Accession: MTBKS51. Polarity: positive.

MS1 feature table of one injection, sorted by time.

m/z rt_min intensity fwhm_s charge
130.964 0.10 6.0e1 4 -
117.932 0.16 3.4e1 8 -
145.927 0.19 3.1e1 3 -
130.966 0.29 5.9e1 32 -
158.001 0.30 7.3e1 28 -
143.958 0.31 3.5e1 19 -
143.960 0.37 3.9e1 10 -
186.955 0.45 3.8e1 23 -
145.929 0.60 3.7e1 13 -
130.006 0.64 3.0e1 10 -
112.110 0.68 3.3e1 3 -
129.137 0.69 4.3e1 4 -
151.033 0.71 1.1e2 4 -
639.876 0.71 7.0e1 2 -
130.016 0.71 4.6e1 4 -
105.962 0.71 3.0e1 3 -
224.989 0.72 1.2e2 3 -
198.938 0.72 1.2e2 3 -
225.985 0.72 1.0e2 3 -
184.959 0.72 8.6e1 3 -
268.945 0.72 8.2e1 3 -
382.924 0.72 7.0e1 4 -
183.959 0.72 6.9e1 4 -
263.931 0.72 6.8e1 4 -
149.953 0.72 6.7e1 4 -
201.970 0.72 6.6e1 3 -
100.024 0.72 6.2e1 4 -
214.913 0.72 5.5e1 3 -
412.915 0.72 4.9e1 3 -
105.001 0.72 4.9e1 4 -
224.902 0.72 4.5e1 3 -
269.941 0.72 3.8e1 3 -
255.937 0.72 3.7e1 3 -
524.897 0.72 3.6e1 2 -
125.985 0.73 7.8e1 4 -
132.998 0.73 3.8e1 4 -
123.039 0.74 5.9e1 3 -
265.925 0.74 3.9e1 3 -
270.941 0.74 3.6e1 3 -
294.842 0.78 1.2e2 2 -
927.501 0.79 9.4e1 2 -
222.027 0.82 7.6e1 2 -
546.734 0.83 7.7e1 2 -
358.919 0.83 7.3e1 2 -
133.059 0.84 1.1e2 3 -
554.868 0.84 1.1e2 2 -
320.960 0.84 1.0e2 3 -
131.054 0.84 8.7e1 3 -
414.750 0.84 8.3e1 2 -
431.991 0.84 7.5e1 2 -
184.074 0.84 7.4e1 2 -
458.885 0.84 5.2e1 3 -
105.111 0.85 1.1e2 4 -
104.356 0.85 8.8e1 2 -
104.402 0.85 4.8e1 2 -
214.057 0.86 1.3e2 3 -
102.053 0.86 5.7e1 4 -
189.133 0.86 4.4e1 3 -
120.066 0.86 3.7e1 3 -
455.110 0.89 1.3e2 2 -
301.043 0.90 6.2e1 3 -
115.085 0.90 3.4e1 3 -
353.079 0.90 1.2e2 2 -
404.999 0.90 3.9e1 6 -
191.099 0.91 9.2e1 2 -
263.086 0.92 1.1e2 5 -
235.090 0.92 3.6e1 3 -
115.037 0.92 3.2e1 8 -
424.036 0.93 1.3e2 2 -
448.160 0.93 1.2e2 3 -
145.048 0.93 1.2e2 4 -
784.214 0.93 1.0e2 3 -
598.135 0.93 1.0e2 3 -
476.154 0.93 9.9e1 3 -
489.182 0.93 9.5e1 3 -
343.118 0.93 8.3e1 2 -
301.112 0.93 7.8e1 3 -
552.151 0.93 7.4e1 3 -
758.114 0.93 7.0e1 2 -
846.962 0.93 5.3e1 4 -
713.100 0.93 4.8e1 3 -
232.986 0.93 4.5e1 2 -
379.055 0.93 4.4e1 3 -
697.086 0.93 4.3e1 2 -
894.253 0.93 3.9e1 4 -
134.048 0.93 3.8e1 4 -
659.087 0.94 1.0e2 3 -
820.073 0.94 9.0e1 3 -
346.076 0.94 8.6e1 2 -
1042.161 0.94 8.1e1 2 -
475.168 0.94 7.7e1 3 -
177.041 0.94 5.8e1 3 -
696.091 0.94 5.0e1 2 -
227.063 0.94 5.0e1 3 -
462.183 0.94 4.7e1 5 -
189.037 0.94 4.0e1 10 -
203.145 0.94 3.8e1 3 -
454.970 0.94 3.7e1 3 -
683.138 0.94 3.6e1 3 -
482.098 0.95 1.2e2 2 -
163.057 0.95 7.9e1 3 -
365.099 0.95 6.3e1 4 -
744.069 0.95 4.7e1 3 -
115.040 0.95 3.8e1 4 -
432.168 0.95 3.6e1 4 -
430.957 0.95 3.5e1 3 -
838.127 0.95 2.9e1 3 -
455.954 0.96 7.6e1 4 -
428.036 0.96 3.4e1 3 -
130.084 0.96 1.2e2 3 1
592.993 0.97 3.8e1 6 -
332.130 0.97 3.6e1 6 -
277.026 0.98 6.0e1 6 -
118.085 0.99 1.1e2 5 -
460.198 0.99 5.5e1 4 1
495.013 1.01 7.3e1 10 -
230.989 1.01 4.7e1 5 -
130.087 1.02 4.0e1 4 -
193.927 1.03 4.1e1 11 -
430.957 1.06 4.5e1 6 -
431.964 1.08 5.4e1 4 -
128.950 1.10 3.3e1 9 -
130.085 1.11 3.7e1 8 -
277.023 1.12 3.1e1 4 -
130.966 1.16 3.0e1 4 -
175.116 1.18 6.9e1 10 -
346.045 1.19 4.7e1 9 -
193.925 1.19 3.5e1 5 -
233.053 1.19 3.5e1 10 1
233.061 1.20 4.4e1 5 -
340.077 1.20 3.1e1 7 -
179.048 1.21 9.6e1 6 -
104.106 1.21 5.4e1 6 -
177.037 1.22 3.7e1 4 -
113.962 1.23 6.1e1 15 -
141.018 1.23 3.4e1 4 -
256.076 1.23 7.3e1 5 -
124.040 1.25 7.6e1 5 -
193.929 1.25 3.3e1 5 -
158.962 1.26 5.1e1 10 -
143.957 1.26 3.4e1 21 -
477.957 1.29 1.2e2 4 -
477.951 1.29 1.4e2 3 -
118.031 1.29 1.2e2 3 -
731.116 1.29 9.4e1 3 -
461.986 1.29 7.5e1 2 -
479.951 1.29 6.5e1 3 -
541.109 1.30 5.8e1 2 -
348.064 1.31 8.3e1 2 -
302.129 1.32 4.1e1 3 -
277.029 1.33 7.0e1 7 -
157.998 1.35 3.4e1 3 -
130.964 1.37 3.6e1 5 -
128.949 1.38 4.7e1 32 -
158.959 1.39 6.9e1 9 -
104.052 1.42 3.4e1 6 -
133.030 1.43 8.3e1 7 -
104.106 1.43 3.1e1 5 -
150.057 1.44 1.3e2 6 -
361.003 1.44 4.6e1 6 -
291.064 1.45 3.4e1 7 -
162.020 1.46 1.2e2 8 -
308.513 1.46 8.6e1 5 -
340.078 1.46 7.6e1 8 -
346.041 1.46 5.6e1 7 -
308.590 1.46 5.4e1 3 -
251.063 1.46 5.1e1 7 -
362.006 1.46 5.0e1 7 1
668.076 1.46 3.4e1 5 -
615.167 1.47 1.2e2 6 -
290.075 1.48 3.6e1 7 -
482.098 1.49 1.2e2 8 -
332.132 1.49 3.9e1 9 -
665.105 1.49 3.2e1 5 -
141.957 1.50 1.3e2 91 -
664.110 1.50 9.6e1 6 -
123.054 1.52 3.3e1 5 -
428.033 1.52 3.1e1 6 -
129.017 1.58 3.0e1 7 -
143.958 1.60 3.2e1 18 -
117.934 1.62 3.6e1 20 -
158.001 1.63 4.8e1 19 -
145.929 1.67 3.0e1 11 -
256.960 1.67 4.3e1 7 -
228.963 1.68 7.0e1 6 -
211.962 1.68 6.5e1 6 -
326.965 1.69 3.0e1 4 -
158.003 1.71 4.3e1 3 -
130.048 1.72 6.7e1 15 -
130.966 1.78 5.0e1 23 -
270.095 1.81 4.1e1 3 -
334.133 1.83 3.3e1 3 -
470.102 1.86 7.5e1 4 -
346.045 1.88 5.9e1 4 -
482.099 1.88 4.3e1 4 -
308.082 1.89 1.3e2 5 -
614.157 1.89 1.0e2 3 1
666.059 1.89 3.5e1 3 1
136.074 1.89 9.5e1 3 -
355.072 1.89 8.2e1 5 -
